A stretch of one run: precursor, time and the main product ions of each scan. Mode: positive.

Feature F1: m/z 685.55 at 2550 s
m/e RelativeIntensity
341.0094 31
342.0574 11
355.0811 19
429.0186 100
430.0270 31
431.0594 13
616.6416 9
650.4517 9
667.5035 8
668.3191 8

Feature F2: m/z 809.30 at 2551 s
m/e RelativeIntensity
359.2203 40
360.2191 11
361.3329 6
607.3758 100
608.3712 53
609.4928 25
621.3726 4
745.2184 21
746.2327 9
747.3661 4

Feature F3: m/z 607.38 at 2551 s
m/e RelativeIntensity
261.0540 4
303.2016 8
305.2151 3
341.2541 6
342.3238 3
359.2068 100
360.2641 15
361.3635 16
362.3253 3
379.2329 3

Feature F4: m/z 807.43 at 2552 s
m/e RelativeIntensity
303.3074 2
341.3038 3
359.2062 36
360.2764 4
361.2786 4
607.3782 100
608.4787 16
621.3326 3
744.7737 5
745.3945 12

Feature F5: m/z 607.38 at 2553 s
m/e RelativeIntensity
175.1505 4
215.1481 2
243.1561 3
261.1757 3
303.1589 9
305.3743 3
341.2802 11
359.1783 100
360.2391 7
361.3199 11

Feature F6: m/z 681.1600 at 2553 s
m/e RelativeIntensity
200.9631 5
479.2527 29
480.2413 15
481.2949 19
482.3493 2
544.8253 2
612.7510 1
661.4879 2
663.2871 100
664.2447 7

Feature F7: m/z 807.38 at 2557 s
m/e RelativeIntensity
341.3135 3
359.2209 33
360.2048 2
361.2986 3
607.3592 100
608.4751 11
621.4262 2
744.7255 4
745.3322 14
788.6859 2

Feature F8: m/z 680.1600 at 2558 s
m/e RelativeIntensity
200.9810 12
479.2296 100
480.2183 31
481.3337 24
610.6960 4
611.8712 3
612.7886 4
661.3929 4
662.5395 11
663.3749 38

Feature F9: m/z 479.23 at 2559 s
m/e RelativeIntensity
143.0192 11
147.0550 10
157.0948 10
171.1466 18
173.0654 14
175.0428 42
199.1369 9
201.1516 7
213.2489 17
249.0598 100

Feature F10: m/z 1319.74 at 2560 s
m/e RelativeIntensity
1178.0308 30
1250.3241 26
1267.9965 40
1273.4569 42
1285.1204 22
1288.4984 25
1295.7935 35
1299.0741 100
1301.5266 31
1302.2659 21

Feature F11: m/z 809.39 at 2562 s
m/e RelativeIntensity
359.1656 30
360.1981 23
361.2635 5
607.4025 26
608.4748 100
609.4462 41
745.5825 7
746.2794 17
747.2463 8
791.2558 6

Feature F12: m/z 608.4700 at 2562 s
m/e RelativeIntensity
243.2305 4
303.1895 7
304.2725 6
305.3159 5
341.1589 10
342.3963 4
359.1971 100
360.3188 68
361.2949 25
362.3827 11

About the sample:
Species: Ostreococcus marinus
Instrument: LTQ XL
Preparation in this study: Total lipid extracts of phytoplankton cultures analysed by LC-MS on an LTQ XL in positive ion mode.
This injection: extract: total lipid extract; method: LTQ XL, positive mode
Project: Eukaryotic marine phytoplankton cultures total lipid extracts positive mode
